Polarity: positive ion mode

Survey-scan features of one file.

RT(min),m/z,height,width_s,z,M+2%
0.13,186.969,2.1e2,5,-,-
0.23,186.970,2.4e2,7,-,-
0.57,186.970,2.3e2,13,-,-
0.71,114.988,1.9e2,5,-,-
0.72,200.969,3.4e2,5,-,-
0.74,109.998,1.1e3,5,-,-
0.74,110.259,4.1e2,4,-,-
0.74,183.961,4.1e2,5,-,-
0.74,224.987,3.7e2,5,-,-
0.74,312.914,3.6e2,5,-,-
0.74,414.876,3.0e2,4,-,-
0.74,416.874,2.1e2,5,1,-
0.74,198.930,1.5e3,4,-,-
0.74,458.845,1.3e3,4,1,26
0.74,182.956,1.0e3,5,-,-
0.74,223.983,9.0e2,5,-,-
0.74,442.869,8.2e2,5,1,40
0.74,125.982,7.7e2,6,-,-
0.74,328.891,7.4e2,5,1,22
0.74,572.826,7.3e2,4,1,44
0.74,588.805,6.0e2,5,1,37
0.74,474.824,5.9e2,4,-,-
0.74,112.005,5.4e2,6,-,-
0.74,111.009,5.4e2,6,-,-
0.74,184.958,4.6e2,5,-,-
0.74,199.938,4.5e2,5,-,-
0.74,200.934,4.4e2,5,-,-
0.74,225.984,3.9e2,5,-,-
0.74,556.850,3.8e2,4,1,62
0.74,398.898,3.8e2,5,-,-
0.74,110.313,3.2e2,5,-,-
0.74,128.018,3.1e2,6,-,-
0.74,151.034,2.8e2,6,-,-
0.74,239.963,2.7e2,5,1,-
0.74,702.786,2.7e2,4,-,-
0.74,400.897,2.7e2,5,-,-
0.74,686.807,2.4e2,3,1,77
0.74,216.946,2.3e2,3,-,-
0.74,604.792,2.2e2,4,-,-
0.74,528.855,1.9e2,4,1,76
0.74,426.893,1.9e2,4,-,-
0.75,214.910,1.3e3,5,-,-
0.75,344.868,6.2e2,5,-,-
0.75,658.817,2.0e2,4,1,62
0.77,146.163,3.6e2,4,-,-
0.79,320.859,1.6e3,3,-,-
0.79,322.859,7.1e2,3,-,-
0.79,550.755,4.0e2,2,-,-
0.79,534.779,3.4e2,2,-,-
0.79,236.902,2.9e2,3,-,-
0.80,336.836,1.4e3,2,-,-
0.80,488.782,5.9e2,2,-,-
0.80,338.838,4.0e2,3,-,-
0.80,404.822,3.1e2,2,-,-
0.80,588.724,2.9e2,2,-,-
0.80,290.839,2.9e3,2,-,-
0.80,206.880,1.5e3,2,-,-
0.80,542.724,1.4e3,2,-,-
0.80,122.921,1.1e3,3,-,-
0.80,292.842,1.1e3,2,-,-
0.80,420.800,3.9e2,2,-,-
0.80,274.870,3.3e2,2,-,-
0.80,124.922,2.5e2,3,-,-
0.82,222.984,6.4e2,2,-,-
0.83,240.861,1.1e3,4,-,-
0.83,139.912,1.0e3,4,-,-
0.83,341.811,7.7e2,4,-,-
0.83,745.616,5.2e2,3,-,-
0.83,242.861,2.9e2,4,-,-
0.83,343.811,2.8e2,3,-,-
0.83,590.723,2.0e2,4,-,-
0.84,644.663,8.4e2,4,-,-
0.84,442.762,6.3e2,4,-,-
0.84,646.664,4.7e2,3,-,-
0.84,147.074,3.9e2,9,-,-
0.84,444.760,2.3e2,3,-,-
0.84,628.690,2.2e2,5,-,-
0.84,185.029,2.2e2,4,-,-
0.84,848.578,1.9e2,4,-,-
0.85,104.100,9.3e2,11,-,-
0.85,104.353,2.4e2,4,-,-
0.85,606.706,2.0e2,5,-,-
0.85,148.057,4.7e2,12,1,-
0.85,219.023,3.1e2,6,-,-
0.88,455.107,1.2e3,3,1,13
0.89,353.077,5.2e2,3,-,-
0.91,482.026,2.1e2,2,-,-
0.91,381.063,3.0e3,2,-,-
0.91,263.010,7.4e2,5,1,15
0.91,383.070,5.8e2,3,-,-
0.91,499.947,4.4e2,3,1,35
0.91,365.098,2.7e2,4,-,-
0.91,614.912,1.9e2,3,-,-
0.92,513.958,2.0e3,4,1,39
0.92,543.123,9.1e2,6,-,-
0.93,462.003,1.9e2,8,-,-
0.94,783.088,2.3e2,4,1,35
0.94,346.041,1.9e2,4,-,-
0.95,308.083,1.1e3,6,1,11
0.96,277.027,3.8e2,4,-,-
0.97,802.129,3.1e2,6,-,-
0.97,951.000,2.4e2,7,1,69
0.98,396.045,1.7e3,7,1,23
0.98,358.091,1.4e3,5,1,13
0.98,196.041,1.2e3,6,1,14
0.98,476.002,1.2e3,7,1,27
0.98,585.102,6.4e2,4,1,23
0.98,116.067,4.7e2,9,1,-
0.98,836.084,4.3e2,5,1,54
0.98,818.112,3.2e2,6,1,36
0.98,935.020,2.7e2,6,1,75
0.98,913.047,2.7e2,4,1,50
0.98,745.132,2.5e2,5,1,-
0.98,834.084,2.5e2,4,1,-
0.98,954.965,2.1e2,6,-,-
0.98,803.146,2.1e2,6,-,-
0.99,968.971,5.4e2,4,1,87
0.99,146.061,2.3e2,5,-,-
0.99,931.012,2.1e2,4,1,64
1.00,460.018,2.5e2,7,1,-
1.01,493.969,3.1e2,8,1,59
1.17,324.963,5.1e2,5,-,-
1.17,322.964,1.9e2,5,-,-
1.18,231.971,2.7e2,11,-,-
1.18,326.960,2.5e2,4,-,-
1.24,177.037,3.6e2,5,-,-
1.24,141.015,2.3e2,3,-,-
1.26,141.957,2.4e2,31,-,-
1.30,118.085,3.1e2,3,1,-
1.31,479.952,3.6e2,3,-,-
1.31,348.065,2.7e2,2,-,-
1.36,143.957,3.7e2,115,1,-
1.37,184.983,2.4e2,28,-,-
1.44,308.077,2.2e3,10,-,-
1.45,309.088,5.5e2,9,-,-
1.45,310.083,3.1e2,7,-,-
1.45,179.046,2.5e2,9,1,8
1.49,482.100,2.3e2,6,1,-
1.50,289.975,2.8e2,12,1,-
1.51,440.973,5.2e2,6,1,41
1.53,685.994,5.2e2,8,-,-
1.55,687.990,2.8e2,9,1,34
1.58,495.963,7.6e2,9,-,-
1.58,968.969,3.7e2,6,1,74
1.58,396.047,2.3e2,7,1,-
1.58,414.013,2.3e2,8,1,51
1.59,196.041,8.9e2,7,1,12
1.59,358.092,6.9e2,6,1,16
1.59,411.003,3.3e2,9,-,-
1.59,931.014,2.7e2,5,1,67
1.59,146.062,2.2e2,9,-,-
1.61,493.966,1.3e3,8,1,-
1.61,491.968,4.7e2,8,-,-
1.62,497.963,2.3e2,8,1,26
1.68,213.961,4.8e2,15,-,-
1.70,215.956,2.4e2,14,1,-
1.70,228.963,2.0e2,14,-,-
1.71,256.972,3.9e2,14,-,-
1.72,254.985,5.3e2,15,1,-
1.78,332.128,4.6e2,3,-,-
1.85,215.976,3.0e2,6,1,-
1.85,217.965,1.9e2,7,-,-
1.91,132.099,4.2e2,10,1,-
1.93,268.099,2.0e2,4,-,-
1.96,507.984,2.3e2,3,-,-
2.16,141.996,1.3e3,5,-,-
2.16,143.007,2.7e2,6,-,-
2.16,338.920,1.3e3,5,1,53
2.16,384.927,8.8e2,5,1,57
2.16,243.929,6.1e2,6,1,71
2.16,381.920,5.5e2,5,-,-
2.16,112.013,4.9e2,6,-,-
2.16,142.293,4.7e2,4,-,-
2.16,382.926,4.2e2,5,-,-
2.16,142.351,3.5e2,4,-,-
2.16,240.461,2.5e2,5,-,-
2.16,124.980,2.4e2,5,-,-
2.16,144.005,2.3e2,5,-,-
2.16,377.924,2.1e2,5,-,-
2.16,401.920,2.0e2,6,-,-
2.17,292.937,2.5e2,5,-,-
2.19,145.954,2.4e2,14,-,-
2.28,146.061,2.3e2,6,-,-
2.33,226.066,3.7e2,5,-,-
2.49,166.080,8.1e2,3,-,-
2.49,120.078,5.2e2,4,1,-
2.49,241.046,3.5e2,3,-,-
2.59,384.108,3.4e2,3,-,-
2.64,220.115,2.6e2,4,1,-
2.65,220.113,2.2e2,4,1,-
2.79,536.015,5.1e2,4,1,56
2.79,238.088,2.9e2,4,1,-
2.79,220.079,2.6e2,5,1,11
2.79,400.138,2.5e2,4,1,-
2.80,192.139,2.8e2,3,1,-
2.80,188.107,2.8e2,4,-,-
2.85,319.129,3.0e2,4,1,-
2.86,335.104,2.9e2,3,1,12
2.86,353.070,2.3e2,3,1,39
2.91,287.996,3.0e2,3,1,-
2.91,246.971,2.4e2,4,-,-
2.92,437.016,2.1e2,3,-,-
2.96,115.963,3.0e2,50,-,-
3.00,485.112,2.3e2,3,1,-
3.03,478.974,3.4e2,4,-,-
3.03,481.966,2.6e2,6,-,-
3.04,395.008,2.5e2,5,1,18
3.04,342.096,1.1e3,4,1,12
3.04,180.046,8.7e2,4,1,14
3.04,324.086,8.5e2,4,1,17
3.04,162.038,4.8e2,4,1,16
3.04,536.120,4.0e2,3,-,-
3.04,132.045,3.1e2,4,1,7
3.05,477.970,1.7e3,6,-,-
3.05,479.967,9.6e2,6,1,-
3.05,475.973,2.7e2,5,-,-
3.08,802.113,6.9e2,3,-,-
3.08,804.114,4.4e2,3,1,-
3.13,205.094,2.1e2,4,-,-
3.14,188.066,4.6e2,3,1,-
3.14,205.095,3.1e2,4,-,-
3.20,115.963,3.2e2,15,-,-
3.23,143.958,2.4e2,14,-,-
3.25,100.506,2.9e2,15,-,-
3.31,550.028,1.3e3,5,-,-
3.31,552.025,6.8e2,5,1,25
3.31,234.094,4.2e2,6,1,-
3.31,548.028,4.0e2,5,1,-
3.31,308.023,3.3e2,5,-,-
3.31,470.073,2.5e2,5,1,48
3.31,467.066,2.4e2,5,1,-
3.31,414.143,3.8e3,2,-,-
3.31,252.094,2.6e3,2,-,-
3.31,907.263,1.5e3,2,1,31
3.31,415.157,1.2e3,3,-,-
3.31,416.153,7.7e2,3,1,-
3.31,381.133,7.1e2,3,1,-
3.31,1043.139,7.1e2,3,1,80
3.31,253.105,6.8e2,3,-,-
3.31,254.101,5.4e2,3,1,-
3.31,987.219,3.5e2,2,1,-
3.31,963.181,3.4e2,3,1,69
3.31,184.112,3.3e2,3,-,-
3.31,252.487,2.2e2,2,-,-
3.31,798.117,2.1e2,3,1,-
3.31,1047.130,2.0e2,3,1,-
3.32,202.114,1.4e3,2,-,-
3.32,203.125,3.9e2,4,-,-
3.32,862.213,3.1e2,3,1,29
3.32,494.112,2.2e2,3,-,-
3.32,204.120,2.2e2,3,-,-
3.33,998.086,2.9e2,4,1,66
3.34,207.055,5.5e2,4,1,7
3.34,369.103,3.6e2,3,1,9
3.35,130.062,5.2e2,4,-,-
3.35,504.980,5.0e2,4,1,57
3.42,249.082,2.8e2,3,-,-
3.54,143.957,2.4e2,87,-,-
3.68,741.209,1.1e4,3,1,11
3.68,595.153,3.8e3,3,1,10
3.68,433.101,2.2e3,2,-,-
3.68,434.110,6.5e2,3,1,-
3.68,797.135,6.2e2,3,1,47
3.68,1537.346,5.2e2,2,1,-
3.68,769.167,5.0e2,3,2,-
3.68,763.194,4.2e2,3,1,-
3.68,530.052,2.8e2,3,1,45
3.68,779.171,2.3e2,3,1,-
3.68,1540.355,2.2e2,3,-,-
3.68,440.140,2.0e2,2,-,-
3.68,843.141,2.0e2,3,-,-
3.68,1229.238,2.0e2,2,1,-
3.69,651.078,3.0e2,4,-,-
3.73,491.988,2.0e2,3,-,-
3.76,207.063,2.0e2,3,-,-
3.83,330.024,6.1e2,3,1,46
3.86,399.112,1.1e3,3,1,11
3.86,534.988,9.2e2,4,1,55
3.86,160.071,8.9e2,4,-,-
3.86,237.064,6.9e2,3,1,6
3.86,319.137,4.2e2,2,1,-
3.86,334.011,2.0e2,3,-,-
3.86,532.990,2.0e2,3,-,-
3.92,611.151,3.0e2,3,1,-
3.95,207.133,4.0e2,2,1,-
4.08,382.136,2.8e2,3,1,-
4.09,554.167,2.6e2,4,-,-
4.10,172.093,3.7e2,3,1,-
4.10,218.099,1.9e2,3,-,-
4.12,663.139,2.8e2,3,1,-
4.14,193.041,1.2e3,3,-,-
4.14,709.043,4.5e2,2,1,48
4.14,380.018,4.5e2,3,-,-
4.14,231.971,2.7e2,4,1,42
4.14,424.009,2.3e2,3,1,47
4.14,194.048,2.3e2,4,-,-
4.14,338.994,2.1e2,3,-,-
4.14,211.056,2.0e2,3,1,-
4.19,235.617,4.8e2,2,-,-
4.20,595.147,7.9e3,3,-,-
4.20,596.160,3.4e3,3,1,7
4.20,433.102,1.3e3,3,1,-
4.20,623.108,2.9e2,3,2,-
4.20,977.150,2.2e2,3,1,-
4.21,973.200,3.8e2,3,1,62
4.21,701.168,3.0e2,3,-,-
4.21,703.151,2.5e2,2,-,-
4.21,624.104,1.9e2,3,1,-
4.22,379.045,3.8e2,4,-,-
4.27,625.167,2.9e2,3,-,-
4.41,383.135,1.1e3,3,1,10
4.41,206.077,1.9e2,3,-,-
4.49,207.134,3.5e2,3,-,-
4.54,1791.405,3.2e2,3,1,105
4.54,363.135,2.2e2,3,-,-
4.54,959.255,2.1e2,3,-,-
4.54,694.119,2.0e2,4,1,40
4.54,528.050,2.0e2,5,-,-
4.54,921.130,1.9e2,3,-,-
4.55,579.143,8.9e3,2,-,-
4.55,580.164,4.8e3,3,1,7
4.55,433.092,4.6e3,2,-,-
4.55,434.109,1.7e3,4,1,-
4.55,1213.243,6.3e2,3,1,60
4.55,676.108,6.2e2,4,1,50
4.55,347.162,4.4e2,3,1,-
4.55,579.738,3.9e2,2,-,-
4.55,1067.183,3.8e2,3,1,56
4.55,681.086,2.6e2,3,-,-
4.55,717.134,2.3e2,4,1,49
4.55,287.049,2.1e2,4,1,-
4.56,530.051,6.9e2,5,1,52
4.56,571.078,2.7e2,4,1,57
4.56,674.104,1.9e2,4,1,-
4.59,503.181,2.2e2,3,1,-
4.65,783.301,2.1e2,4,1,-
4.72,346.992,3.4e2,3,1,59
4.74,355.111,3.2e2,4,1,-
4.77,115.962,3.3e2,88,-,-
4.81,903.135,3.5e2,3,-,-
4.81,440.018,2.4e2,8,-,-
4.82,438.024,4.5e2,9,-,-
4.82,805.119,4.1e2,3,-,-
4.82,806.104,1.9e2,3,-,-
4.83,1077.151,2.2e3,4,1,52
4.83,208.065,1.3e3,5,-,-
4.83,1075.152,8.2e2,4,1,-
4.83,703.137,7.0e2,4,1,16
4.83,208.390,5.2e2,3,-,-
4.83,319.020,4.0e2,3,1,-
4.83,1070.149,3.7e2,4,1,30
4.83,207.682,3.5e2,4,-,-
4.83,209.072,3.1e2,3,-,-
4.83,695.139,2.5e2,2,1,-
4.83,807.103,2.2e2,4,-,-
4.83,226.078,2.0e2,4,-,-
4.84,647.113,1.6e3,3,1,11
4.84,340.068,1.4e3,5,-,-
4.84,207.400,1.2e3,2,-,-
4.84,225.067,1.1e3,4,-,-
4.84,207.474,9.1e2,3,-,-
4.84,341.076,8.1e2,4,1,-
4.84,1417.228,7.0e2,4,1,55
4.84,339.062,6.8e2,4,-,-
4.84,323.067,6.4e2,3,-,-
4.84,175.034,5.9e2,4,-,-
4.84,207.977,5.1e2,3,-,-
4.84,355.060,4.3e2,3,-,-
4.84,681.155,3.3e2,3,1,-
4.84,1415.227,2.8e2,3,1,-
4.84,207.799,2.3e2,2,-,-
4.84,679.141,2.2e2,3,-,-
4.84,1074.149,1.9e2,4,-,-
4.85,394.034,6.6e2,7,-,-
4.85,395.025,2.3e2,5,-,-
4.85,436.016,1.9e2,6,-,-
4.85,655.205,1.9e2,3,1,-
4.86,353.010,3.9e2,6,1,35
4.86,231.971,2.9e2,8,1,-
4.87,396.030,3.1e2,6,-,-
4.88,231.972,3.2e2,7,1,37
4.89,561.150,3.5e2,3,1,-
4.90,182.186,4.0e2,4,1,-
4.90,207.047,2.0e3,4,-,-
4.90,358.105,5.2e2,4,1,-
4.91,737.074,6.5e3,3,1,48
4.91,735.075,1.5e3,3,1,-
4.91,730.073,8.5e2,3,1,23
4.91,363.059,7.9e2,4,1,5
4.91,207.405,6.7e2,3,-,-
4.91,379.035,5.0e2,3,1,12
4.91,734.069,4.5e2,3,-,-
4.91,207.475,4.1e2,2,-,-
4.91,395.001,3.6e2,4,-,-
4.91,436.007,3.4e2,4,1,-
4.91,531.016,3.3e2,4,-,-
4.91,435.018,2.7e2,5,-,-
4.91,721.049,2.2e2,3,1,56
4.91,719.094,1.9e2,4,-,-
4.92,396.996,1.5e3,5,1,50
